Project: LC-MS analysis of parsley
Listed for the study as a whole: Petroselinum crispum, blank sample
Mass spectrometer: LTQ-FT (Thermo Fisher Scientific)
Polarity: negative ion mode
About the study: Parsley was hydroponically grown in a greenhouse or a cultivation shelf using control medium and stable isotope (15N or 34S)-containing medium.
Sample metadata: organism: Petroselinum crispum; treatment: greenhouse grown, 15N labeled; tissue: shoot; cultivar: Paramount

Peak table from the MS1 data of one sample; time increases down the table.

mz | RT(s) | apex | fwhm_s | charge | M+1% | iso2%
1017.7181 | 2988 | 4.1e4 | 40 | 2 | 63 | -
581.6416 | 2988 | 4.0e4 | 11 | - | - | -
650.0687 | 2988 | 3.4e4 | 11 | - | - | -
613.9544 | 2988 | 2.6e4 | 9 | - | - | -
480.4927 | 2988 | 2.4e4 | 9 | - | - | -
661.2712 | 2988 | 2.2e4 | 22 | 1 | 44 | -
552.5598 | 2988 | 2.1e4 | 11 | - | - | -
735.1206 | 2990 | 5.8e4 | 40 | 1 | 68 | 17
1443.2948 | 2990 | 4.5e4 | 13 | 2 | 125 | -
607.1578 | 2990 | 3.6e4 | 56 | - | - | -
1381.3253 | 2990 | 2.6e4 | 22 | - | - | -
735.1078 | 2990 | 2.5e4 | 15 | 1 | 52 | 30
693.1675 | 2990 | 2.3e4 | 32 | - | - | -
1105.0712 | 2990 | 2.1e4 | 28 | - | - | -
735.1764 | 2990 | 2.0e4 | 17 | 1 | 41 | -
850.0655 | 2990 | 1.9e4 | 26 | - | - | -
1471.7932 | 2992 | 8.7e4 | 11 | 1 | 54 | 10
215.7244 | 2992 | 8.6e4 | 17 | 3 | 23 | -
323.5809 | 2992 | 6.9e4 | 19 | - | - | -
323.5851 | 2992 | 5.3e4 | 19 | 2 | 21 | -
1385.7941 | 2992 | 3.2e4 | 20 | 1 | 47 | -
526.2428 | 2992 | 3.0e4 | 24 | - | - | -
736.7424 | 2992 | 2.4e4 | 11 | - | - | -
147.0317 | 2992 | 2.4e4 | 15 | - | - | -
183.7894 | 2992 | 2.3e4 | 19 | - | - | -
735.6433 | 2992 | 2.2e4 | 13 | - | - | -
833.1203 | 2992 | 2.0e4 | 19 | 1 | 39 | -
183.7881 | 2992 | 2.0e4 | 19 | - | - | -
521.2246 | 2995 | 9.3e4 | 17 | 1 | 23 | -
1017.2164 | 2995 | 4.7e4 | 24 | - | - | -
1301.3649 | 2995 | 4.0e4 | 13 | 1 | 72 | -
650.0332 | 2995 | 3.8e4 | 7 | - | - | -
245.0496 | 2995 | 1.8e4 | 19 | 3 | 47 | -
1193.3589 | 2997 | 4.2e4 | 15 | 1 | 49 | -
581.6255 | 2997 | 3.6e4 | 13 | - | - | -
1247.2979 | 2997 | 3.1e4 | 13 | 1 | 58 | -
613.9401 | 2997 | 2.8e4 | 17 | - | - | -
552.5476 | 2997 | 2.4e4 | 17 | - | - | -
1157.3596 | 2997 | 1.7e4 | 10 | 1 | 61 | -
993.2891 | 2999 | 7.7e4 | 17 | 1 | 44 | 16
413.2185 | 2999 | 6.8e4 | 14 | 1 | 20 | -
421.2085 | 2999 | 6.2e4 | 12 | 1 | 15 | -
526.2357 | 2999 | 3.7e4 | 19 | - | - | -
650.0499 | 2999 | 3.0e4 | 10 | - | - | -
1097.4093 | 2999 | 2.7e4 | 19 | 1 | 61 | -
690.6810 | 2999 | 2.5e4 | 26 | - | - | -
1399.3446 | 2999 | 2.3e4 | 12 | - | - | -
729.0976 | 3001 | 5.1e4 | 22 | 1 | 30 | -
1300.2953 | 3001 | 4.1e4 | 48 | - | - | -
1107.3571 | 3001 | 3.1e4 | 16 | 1 | 52 | 24
545.1309 | 3001 | 2.6e4 | 22 | - | - | -
1313.3419 | 3001 | 2.5e4 | 11 | 1 | 51 | -
699.1679 | 3001 | 2.3e4 | 14 | 2 | 59 | -
839.3928 | 3001 | 2.0e4 | 17 | - | - | -
1071.3581 | 3001 | 1.9e4 | 10 | 1 | 56 | -
933.2676 | 3001 | 1.9e4 | 17 | - | - | -
635.2562 | 3003 | 9.3e4 | 17 | 1 | 38 | 6
709.1990 | 3003 | 7.0e4 | 11 | 1 | 34 | -
607.2039 | 3003 | 3.5e4 | 16 | 1 | 28 | -
651.1476 | 3004 | 6.0e4 | 56 | - | - | -
1019.3415 | 3004 | 3.5e4 | 17 | - | - | -
581.6159 | 3004 | 3.3e4 | 21 | - | - | -
526.2230 | 3004 | 3.0e4 | 21 | - | - | -
613.9261 | 3004 | 2.6e4 | 17 | - | - | -
453.1044 | 3004 | 2.6e4 | 19 | - | - | -
905.4394 | 3004 | 2.4e4 | 15 | 1 | 51 | -
767.4100 | 3006 | 5.6e4 | 15 | 1 | 33 | -
777.2240 | 3006 | 3.5e4 | 17 | 1 | 45 | -
324.5705 | 3008 | 2.2e4 | 40 | - | - | -
593.2821 | 3010 | 3.4e4 | 13 | 1 | 38 | -
689.1726 | 3010 | 3.2e4 | 20 | 1 | 43 | -
1005.4765 | 3012 | 3.0e4 | 14 | 1 | 41 | -
607.3343 | 3012 | 2.6e4 | 22 | 1 | 34 | -
689.3031 | 3012 | 1.9e4 | 12 | - | - | -
563.3444 | 3012 | 1.7e4 | 23 | - | - | -
1183.3732 | 3014 | 9.7e4 | 14 | 1 | 54 | 18
915.4453 | 3014 | 7.0e4 | 12 | 1 | 47 | 14
565.3233 | 3014 | 3.8e4 | 21 | 1 | 39 | -
1127.3834 | 3014 | 3.5e4 | 20 | 1 | 47 | 22
445.2083 | 3014 | 3.4e4 | 16 | 1 | 30 | -
650.0393 | 3014 | 2.9e4 | 21 | - | - | -
1117.3622 | 3014 | 2.5e4 | 14 | 1 | 54 | -
690.6657 | 3014 | 2.2e4 | 25 | - | - | -
941.4613 | 3014 | 1.8e4 | 12 | - | - | -
911.4141 | 3014 | 1.7e4 | 20 | - | - | -
519.3181 | 3016 | 3.2e4 | 21 | 1 | 38 | -
526.2293 | 3016 | 2.8e4 | 16 | - | - | -
591.1726 | 3016 | 2.4e4 | 16 | 1 | 27 | -
1117.5441 | 3016 | 2.1e4 | 11 | 1 | 56 | -
1203.3627 | 3016 | 2.0e4 | 14 | 1 | 57 | -
489.1043 | 3016 | 1.7e4 | 25 | - | - | -
667.3182 | 3018 | 8.8e4 | 20 | 1 | 30 | 8
563.1412 | 3018 | 5.3e4 | 31 | 1 | 24 | -
1093.3414 | 3018 | 2.9e4 | 20 | 1 | 72 | -
1179.3432 | 3018 | 1.8e4 | 14 | 1 | 74 | -
489.1982 | 3020 | 8.9e4 | 18 | 1 | 22 | -
443.1927 | 3020 | 5.9e4 | 21 | 1 | 22 | -
1343.3162 | 3020 | 2.0e4 | 12 | 1 | 92 | -
1257.3172 | 3020 | 1.7e4 | 12 | 1 | 50 | -
681.3704 | 3022 | 9.7e4 | 17 | 1 | 32 | -
633.1831 | 3022 | 6.0e4 | 17 | 1 | 29 | -
653.1725 | 3022 | 4.2e4 | 14 | 1 | 34 | -
607.1668 | 3022 | 3.8e4 | 10 | 1 | 36 | -
965.3307 | 3024 | 9.8e4 | 12 | 1 | 54 | 16
961.2988 | 3024 | 6.0e4 | 12 | 1 | 48 | -
703.2822 | 3024 | 3.7e4 | 14 | 1 | 33 | -
999.2992 | 3024 | 3.3e4 | 10 | - | - | -
973.2267 | 3024 | 2.5e4 | 12 | 1 | 49 | -
613.2506 | 3024 | 1.8e4 | 12 | 1 | 34 | -
1125.2731 | 3026 | 3.7e4 | 12 | 1 | 63 | -
753.3915 | 3026 | 3.4e4 | 58 | - | - | -
526.2328 | 3026 | 2.4e4 | 19 | - | - | -
1253.7492 | 3026 | 1.9e4 | 19 | - | - | -
134.5226 | 3026 | 1.8e4 | 8 | - | - | -
1009.3211 | 3028 | 4.2e4 | 11 | 1 | 52 | -
581.6419 | 3028 | 2.9e4 | 10 | - | - | -
157.7051 | 3028 | 2.1e4 | 11 | - | - | -
1207.2793 | 3028 | 1.9e4 | 26 | 1 | 82 | -
1197.2591 | 3030 | 7.3e4 | 27 | 1 | 63 | 26
811.4372 | 3030 | 2.4e4 | 13 | 1 | 43 | -
1069.2464 | 3030 | 2.1e4 | 21 | 1 | 50 | -
842.1734 | 3030 | 2.0e4 | 24 | 2 | 92 | -
1071.3204 | 3032 | 5.0e4 | 16 | 1 | 51 | -
481.1721 | 3032 | 4.5e4 | 18 | 1 | 26 | -
581.6134 | 3032 | 4.0e4 | 15 | - | - | -
650.0369 | 3032 | 3.5e4 | 9 | - | - | -
736.7044 | 3032 | 2.7e4 | 9 | - | - | -
565.2146 | 3032 | 2.6e4 | 18 | 1 | 24 | -
1097.4080 | 3032 | 2.6e4 | 15 | 1 | 53 | -
480.4662 | 3032 | 2.5e4 | 11 | - | - | -
373.1872 | 3032 | 2.4e4 | 24 | - | - | -
521.2243 | 3032 | 2.2e4 | 15 | - | - | -
1051.1991 | 3032 | 2.0e4 | 18 | 1 | 60 | -
850.0427 | 3032 | 1.7e4 | 47 | - | - | -
939.3144 | 3035 | 8.3e4 | 16 | 1 | 43 | 9
1035.1629 | 3035 | 6.5e4 | 20 | 1 | 69 | -
1403.2818 | 3035 | 5.3e4 | 16 | 2 | 139 | -
421.2085 | 3035 | 4.8e4 | 14 | 1 | 17 | -
1144.2279 | 3035 | 4.5e4 | 16 | 2 | 98 | -
134.5228 | 3035 | 4.2e4 | 20 | - | - | -
269.0430 | 3035 | 4.1e4 | 24 | 1 | 9 | -
581.6323 | 3035 | 3.5e4 | 16 | - | - | -
526.2395 | 3035 | 3.1e4 | 11 | - | - | -
650.0566 | 3035 | 3.0e4 | 18 | - | - | -
613.9444 | 3035 | 2.7e4 | 18 | - | - | -
736.7222 | 3035 | 2.3e4 | 17 | - | - | -
1035.1240 | 3035 | 2.1e4 | 14 | 1 | 44 | 31
1083.3197 | 3035 | 2.0e4 | 14 | 1 | 55 | -
552.5517 | 3035 | 1.9e4 | 20 | - | - | -
236.5570 | 3035 | 1.9e4 | 20 | - | - | -
1000.2833 | 3035 | 1.9e4 | 16 | 1 | 27 | -
1210.7501 | 3035 | 1.9e4 | 26 | 1 | 35 | -
1283.2598 | 3037 | 9.5e4 | 16 | 1 | 65 | 26
311.0565 | 3037 | 8.2e4 | 24 | 1 | 19 | -
563.1048 | 3037 | 7.8e4 | 20 | 1 | 21 | -
1360.2810 | 3037 | 3.9e4 | 16 | 2 | 169 | -
157.7052 | 3037 | 3.2e4 | 14 | - | - | -
650.0491 | 3037 | 2.5e4 | 32 | - | - | -
690.6821 | 3037 | 2.3e4 | 20 | - | - | -
480.4815 | 3037 | 2.0e4 | 18 | - | - | -
991.2163 | 3037 | 1.9e4 | 20 | 1 | 57 | -
172.3690 | 3037 | 1.8e4 | 22 | - | - | -
1418.2853 | 3037 | 1.7e4 | 14 | 2 | 157 | -
975.3150 | 3039 | 4.8e4 | 18 | 1 | 54 | 21
581.6439 | 3039 | 2.9e4 | 17 | - | - | -
134.5237 | 3039 | 2.8e4 | 18 | - | - | -
480.4880 | 3039 | 2.1e4 | 9 | - | - | -
736.7409 | 3039 | 2.0e4 | 9 | - | - | -
690.6946 | 3039 | 2.0e4 | 13 | - | - | -
739.1883 | 3039 | 1.9e4 | 20 | 1 | 43 | -
236.5547 | 3039 | 1.8e4 | 18 | - | - | -
1093.2463 | 3042 | 5.1e4 | 15 | 1 | 52 | 18
953.3299 | 3042 | 3.6e4 | 11 | 1 | 47 | -
526.2476 | 3042 | 3.1e4 | 20 | - | - | -
613.9544 | 3042 | 2.3e4 | 20 | - | - | -
699.1781 | 3042 | 2.1e4 | 26 | - | - | -
1035.1432 | 3042 | 2.1e4 | 24 | 1 | 79 | -
617.1515 | 3042 | 2.0e4 | 26 | 1 | 37 | -
552.5599 | 3042 | 1.9e4 | 20 | - | - | -
531.1513 | 3044 | 2.8e4 | 18 | - | - | -
581.6564 | 3044 | 2.3e4 | 12 | - | - | -
481.2296 | 3044 | 2.3e4 | 13 | - | - | -
526.2630 | 3044 | 2.1e4 | 9 | - | - | -
963.3158 | 3044 | 2.0e4 | 29 | 1 | 51 | -
650.0852 | 3044 | 1.9e4 | 8 | - | - | -
1019.2684 | 3046 | 3.2e4 | 16 | 1 | 59 | -
435.2242 | 3046 | 1.8e4 | 13 | - | - | -
480.4971 | 3046 | 1.7e4 | 15 | - | - | -
575.1412 | 3048 | 9.7e4 | 18 | 1 | 29 | 4
611.2560 | 3048 | 6.7e4 | 14 | 1 | 26 | -
975.2426 | 3048 | 3.1e4 | 19 | 1 | 42 | -
1033.2829 | 3048 | 2.5e4 | 12 | 1 | 46 | -
526.2537 | 3048 | 2.3e4 | 10 | - | - | -
957.2304 | 3048 | 2.1e4 | 12 | 1 | 39 | -
650.0771 | 3048 | 2.1e4 | 15 | - | - | -
515.1775 | 3050 | 6.3e4 | 14 | 1 | 31 | -
973.2254 | 3050 | 2.3e4 | 21 | 1 | 51 | -
1097.3718 | 3052 | 4.2e4 | 14 | 1 | 59 | 20
705.2037 | 3052 | 3.3e4 | 14 | 1 | 33 | -
661.2711 | 3052 | 1.9e4 | 19 | - | - | -
509.2244 | 3053 | 8.9e4 | 17 | 1 | 24 | 8
597.1829 | 3053 | 3.7e4 | 32 | - | - | -
761.2297 | 3053 | 3.5e4 | 14 | 1 | 35 | -
563.1411 | 3053 | 2.8e4 | 32 | - | - | -
413.1456 | 3053 | 2.1e4 | 16 | 1 | 29 | -
855.4632 | 3053 | 2.0e4 | 13 | 1 | 48 | -
509.2034 | 3053 | 1.9e4 | 13 | 1 | 22 | -
1020.3439 | 3055 | 2.1e4 | 30 | - | - | -
489.1982 | 3060 | 7.6e4 | 18 | 1 | 23 | -
443.1927 | 3060 | 5.5e4 | 22 | 1 | 21 | -
423.2239 | 3060 | 1.7e4 | 18 | - | - | -
679.3549 | 3063 | 3.3e4 | 37 | - | - | -
1003.4613 | 3065 | 2.4e4 | 16 | 1 | 61 | 17
901.2416 | 3065 | 2.2e4 | 13 | 1 | 34 | -
1253.2846 | 3067 | 2.8e4 | 15 | 1 | 68 | 32
1313.2687 | 3067 | 2.3e4 | 15 | 1 | 67 | 28
526.2430 | 3067 | 1.8e4 | 24 | - | - | -
1283.2940 | 3069 | 6.3e4 | 15 | 1 | 62 | 28
931.2521 | 3069 | 3.7e4 | 15 | 1 | 64 | 14
991.3102 | 3069 | 3.7e4 | 19 | 1 | 46 | -
839.3918 | 3069 | 3.5e4 | 21 | 1 | 41 | -
569.1879 | 3069 | 3.4e4 | 15 | 1 | 24 | -
581.6229 | 3069 | 2.4e4 | 34 | - | - | -
883.2304 | 3069 | 2.4e4 | 26 | 1 | 39 | -
526.2350 | 3069 | 2.3e4 | 30 | - | - | -
650.0459 | 3069 | 2.1e4 | 47 | - | - | -
1228.2717 | 3069 | 1.9e4 | 37 | 1 | 38 | -
587.1411 | 3069 | 1.9e4 | 26 | - | - | -
613.9385 | 3069 | 1.8e4 | 30 | - | - | -
1071.2999 | 3069 | 1.7e4 | 13 | 1 | 51 | -
481.2295 | 3071 | 5.1e4 | 17 | 1 | 19 | -
435.2241 | 3071 | 4.6e4 | 15 | 1 | 23 | -
983.3420 | 3071 | 4.1e4 | 15 | 1 | 57 | 18
284.0329 | 3071 | 3.6e4 | 21 | 1 | 17 | -
547.6114 | 3071 | 3.1e4 | 13 | - | - | -
953.3298 | 3071 | 2.1e4 | 13 | 1 | 53 | -
1122.2798 | 3071 | 1.7e4 | 22 | 1 | 41 | -
633.1828 | 3073 | 4.1e4 | 20 | 1 | 35 | -
1183.3727 | 3073 | 3.7e4 | 12 | 1 | 58 | 28
365.0863 | 3073 | 2.9e4 | 17 | 3 | 45 | -
1225.2892 | 3073 | 2.8e4 | 15 | 1 | 74 | -
695.3492 | 3073 | 2.5e4 | 28 | - | - | -
1197.3614 | 3073 | 2.1e4 | 15 | 1 | 52 | 26
605.3185 | 3073 | 1.7e4 | 24 | 1 | 36 | -
1227.3721 | 3076 | 5.6e4 | 15 | 1 | 68 | 26
526.2288 | 3076 | 1.8e4 | 8 | - | - | -
761.2294 | 3078 | 3.3e4 | 15 | - | - | -
1227.2678 | 3078 | 3.1e4 | 39 | - | - | -
651.3235 | 3080 | 4.3e4 | 15 | 1 | 34 | -
678.2581 | 3080 | 3.1e4 | 13 | - | - | -
650.0321 | 3080 | 1.8e4 | 15 | - | - | -
817.1961 | 3082 | 7.2e4 | 15 | 1 | 38 | 14
773.2060 | 3082 | 2.2e4 | 17 | 1 | 35 | -
551.3444 | 3082 | 2.0e4 | 15 | 1 | 35 | -
613.2507 | 3084 | 7.1e4 | 13 | 1 | 35 | 6
511.1462 | 3084 | 3.9e4 | 19 | 1 | 25 | -
167.7089 | 3084 | 2.0e4 | 19 | - | - | -
577.2144 | 3086 | 9.1e4 | 17 | 1 | 26 | -
533.2245 | 3086 | 5.0e4 | 32 | 1 | 32 | -
182.3726 | 3089 | 3.0e4 | 15 | 3 | 18 | -
1021.2628 | 3089 | 2.9e4 | 18 | 1 | 52 | 22
365.0865 | 3089 | 2.3e4 | 15 | - | - | -
1125.3289 | 3089 | 2.1e4 | 17 | 1 | 49 | 25
581.6015 | 3089 | 1.9e4 | 28 | - | - | -
273.5578 | 3089 | 1.9e4 | 15 | - | - | -
273.5549 | 3089 | 1.7e4 | 17 | - | - | -
423.2240 | 3091 | 6.7e4 | 15 | 1 | 24 | -
767.3706 | 3091 | 4.4e4 | 43 | 1 | 32 | 9
971.3410 | 3091 | 3.7e4 | 15 | 1 | 43 | 15
469.2294 | 3091 | 3.3e4 | 15 | 1 | 22 | -
469.1899 | 3091 | 2.4e4 | 20 | 1 | 33 | -
167.7089 | 3091 | 2.4e4 | 11 | - | - | -
547.1461 | 3093 | 6.4e4 | 15 | 1 | 23 | 6
593.1515 | 3093 | 4.0e4 | 17 | 1 | 30 | -
647.2922 | 3093 | 2.7e4 | 17 | 1 | 31 | -
1139.3086 | 3095 | 6.6e4 | 13 | 1 | 58 | 24
651.1563 | 3095 | 2.1e4 | 19 | - | - | -
777.1877 | 3097 | 9.4e4 | 17 | 1 | 34 | 9
733.1983 | 3097 | 2.4e4 | 19 | 1 | 40 | -
633.1828 | 3099 | 3.3e4 | 20 | 1 | 34 | -
969.2312 | 3099 | 2.8e4 | 22 | 1 | 43 | 16
579.3028 | 3099 | 2.5e4 | 13 | 1 | 28 | -
1019.3406 | 3099 | 2.3e4 | 26 | 1 | 63 | -
769.1621 | 3099 | 1.9e4 | 15 | 1 | 36 | -
1121.2770 | 3101 | 3.3e4 | 18 | 1 | 60 | -
993.2888 | 3101 | 2.8e4 | 33 | 1 | 48 | -
849.2461 | 3101 | 2.7e4 | 15 | 1 | 38 | -
593.2088 | 3101 | 1.9e4 | 22 | 1 | 34 | -
1109.2999 | 3101 | 1.7e4 | 15 | 1 | 32 | -
959.2458 | 3105 | 2.0e4 | 15 | 1 | 40 | -
855.1991 | 3108 | 9.5e4 | 17 | 1 | 39 | 11
883.2294 | 3108 | 6.1e4 | 17 | 1 | 43 | 12
797.2298 | 3108 | 4.4e4 | 22 | 1 | 42 | 8
811.2088 | 3108 | 3.1e4 | 15 | 1 | 41 | 12
1003.4605 | 3108 | 2.1e4 | 15 | 1 | 52 | -
883.2871 | 3108 | 2.1e4 | 13 | 1 | 37 | -
1091.2884 | 3108 | 1.7e4 | 19 | 1 | 54 | 23
397.1507 | 3110 | 6.7e4 | 17 | 1 | 20 | -
689.3022 | 3110 | 6.5e4 | 13 | 1 | 29 | -
989.2571 | 3110 | 3.3e4 | 19 | 1 | 49 | 17
575.2714 | 3110 | 2.8e4 | 17 | 1 | 31 | -
763.2455 | 3110 | 1.7e4 | 17 | 1 | 47 | -
413.1456 | 3112 | 2.2e4 | 18 | 1 | 20 | -
889.3707 | 3114 | 5.1e4 | 10 | 1 | 40 | 8
965.3299 | 3114 | 1.7e4 | 30 | 1 | 44 | -
995.3400 | 3118 | 8.2e4 | 26 | 1 | 42 | 16
1097.3719 | 3121 | 4.1e4 | 27 | - | - | -
695.3493 | 3121 | 2.3e4 | 28 | - | - | -
697.2653 | 3121 | 1.8e4 | 19 | 1 | 47 | -
635.1773 | 3123 | 1.7e4 | 17 | - | - | -
201.7204 | 3125 | 1.8e4 | 9 | - | - | -
647.1983 | 3128 | 2.6e4 | 18 | 1 | 34 | -
1098.3757 | 3128 | 2.2e4 | 27 | - | - | -
1101.2730 | 3128 | 2.1e4 | 13 | 1 | 37 | -
526.2161 | 3128 | 1.8e4 | 38 | - | - | -
941.4600 | 3130 | 8.4e4 | 13 | 1 | 50 | 12
1099.3885 | 3130 | 4.6e4 | 13 | 1 | 54 | 20
483.2007 | 3130 | 1.9e4 | 25 | 1 | 20 | 29
246.6170 | 3130 | 1.7e4 | 20 | - | - | -
201.7205 | 3132 | 3.8e4 | 12 | - | - | -
751.2117 | 3132 | 3.6e4 | 19 | 1 | 52 | 11
164.4120 | 3132 | 2.7e4 | 20 | - | - | -
661.1776 | 3132 | 2.6e4 | 18 | 1 | 29 | -
813.3763 | 3132 | 2.5e4 | 13 | 1 | 35 | -
302.5758 | 3132 | 2.4e4 | 14 | - | - | -
149.0764 | 3132 | 2.4e4 | 22 | - | - | -
302.5794 | 3132 | 2.3e4 | 14 | - | - | -
1053.3839 | 3132 | 1.8e4 | 13 | 1 | 57 | -
1139.3834 | 3134 | 6.9e4 | 14 | 1 | 53 | -
587.1411 | 3134 | 6.6e4 | 18 | 1 | 29 | -
1297.3116 | 3134 | 5.5e4 | 16 | 1 | 68 | 33
249.7359 | 3134 | 5.1e4 | 12 | - | - | -
1355.3531 | 3134 | 4.7e4 | 12 | 1 | 74 | 36
1153.2693 | 3134 | 4.5e4 | 14 | 1 | 60 | 20
374.6018 | 3134 | 3.3e4 | 16 | - | - | -
635.2561 | 3134 | 2.9e4 | 14 | 1 | 20 | -
933.4708 | 3134 | 2.5e4 | 14 | 1 | 53 | -
581.6111 | 3134 | 2.1e4 | 16 | - | - | -
526.2206 | 3134 | 2.0e4 | 32 | - | - | -
577.2873 | 3134 | 1.9e4 | 25 | 1 | 39 | -
717.2037 | 3134 | 1.7e4 | 18 | 1 | 41 | -
374.5967 | 3136 | 3.9e4 | 18 | 2 | 27 | -
917.4607 | 3136 | 3.0e4 | 10 | 1 | 45 | -
581.6194 | 3136 | 2.1e4 | 14 | - | - | -
526.2281 | 3136 | 1.9e4 | 14 | - | - | -
650.0434 | 3136 | 1.9e4 | 10 | - | - | -
709.1772 | 3136 | 1.8e4 | 18 | 1 | 51 | -
1173.4258 | 3138 | 5.4e4 | 12 | 1 | 52 | 18
1115.3824 | 3138 | 3.3e4 | 10 | 1 | 58 | -
577.2146 | 3140 | 7.1e4 | 16 | 1 | 23 | -
533.2245 | 3140 | 4.6e4 | 21 | 1 | 23 | -
971.3409 | 3140 | 2.4e4 | 12 | 1 | 64 | 17
1073.3734 | 3140 | 1.9e4 | 12 | 1 | 49 | -
797.2297 | 3142 | 7.4e4 | 21 | 1 | 42 | 13
907.2878 | 3142 | 5.8e4 | 16 | 1 | 45 | 15
610.1620 | 3142 | 3.0e4 | 16 | 2 | 75 | -
669.1463 | 3142 | 2.9e4 | 14 | 1 | 26 | -
632.1570 | 3142 | 1.9e4 | 16 | 2 | 48 | -
1043.2309 | 3144 | 4.3e4 | 16 | 1 | 49 | 18
1117.3998 | 3146 | 2.0e4 | 11 | 1 | 49 | -
471.1876 | 3148 | 2.3e4 | 13 | 1 | 26 | -
1241.2843 | 3148 | 2.1e4 | 18 | 1 | 50 | 38
239.7443 | 3150 | 2.6e4 | 11 | - | - | -
359.6095 | 3150 | 2.1e4 | 16 | - | - | -
789.2831 | 3150 | 1.9e4 | 20 | 1 | 31 | 74
353.1609 | 3153 | 6.7e4 | 9 | 1 | 20 | -
1141.3988 | 3153 | 3.7e4 | 14 | 1 | 48 | 17
1387.3435 | 3153 | 3.3e4 | 14 | 1 | 70 | 31
346.5836 | 3153 | 2.0e4 | 16 | - | - | -
941.2717 | 3155 | 6.0e4 | 21 | 1 | 50 | 14
1091.3254 | 3155 | 4.5e4 | 14 | 1 | 57 | 17
231.0600 | 3155 | 3.1e4 | 11 | - | - | -
849.2467 | 3155 | 2.2e4 | 14 | 1 | 42 | -
346.5882 | 3155 | 1.7e4 | 16 | - | - | -
845.3815 | 3157 | 6.1e4 | 14 | 1 | 39 | 9
1207.2784 | 3160 | 7.1e4 | 24 | 1 | 59 | 19
819.2138 | 3160 | 4.8e4 | 21 | 1 | 39 | 10
795.3080 | 3160 | 3.6e4 | 12 | 1 | 39 | -
397.1508 | 3160 | 2.1e4 | 18 | - | - | -
559.1462 | 3162 | 5.7e4 | 19 | 2 | 53 | -
529.2379 | 3162 | 3.3e4 | 14 | 1 | 21 | -
663.1564 | 3164 | 5.6e4 | 14 | 1 | 31 | 5
603.1358 | 3164 | 4.6e4 | 21 | 2 | 49 | -
709.1618 | 3164 | 2.2e4 | 14 | 1 | 31 | -
969.2310 | 3164 | 2.2e4 | 22 | 1 | 46 | 11
713.3029 | 3164 | 1.8e4 | 17 | 1 | 32 | -
581.1412 | 3167 | 4.0e4 | 24 | 2 | 63 | -
383.1351 | 3167 | 2.2e4 | 19 | 1 | 16 | -
699.2502 | 3169 | 3.9e4 | 17 | 1 | 29 | -
791.2036 | 3171 | 8.5e4 | 17 | 1 | 33 | 6
781.1980 | 3171 | 5.1e4 | 17 | 1 | 32 | 10
747.2140 | 3171 | 1.9e4 | 17 | 1 | 37 | -
687.2866 | 3174 | 4.5e4 | 15 | 1 | 30 | -
553.2144 | 3176 | 3.3e4 | 15 | 1 | 24 | -
577.2872 | 3176 | 2.7e4 | 24 | 1 | 26 | -
567.1722 | 3176 | 2.2e4 | 15 | 1 | 22 | -
509.2245 | 3176 | 2.0e4 | 17 | 1 | 24 | -
639.1357 | 3179 | 7.2e4 | 14 | 1 | 26 | 6
779.2036 | 3181 | 4.1e4 | 17 | 1 | 34 | -
721.1621 | 3183 | 2.7e4 | 19 | 1 | 32 | 13
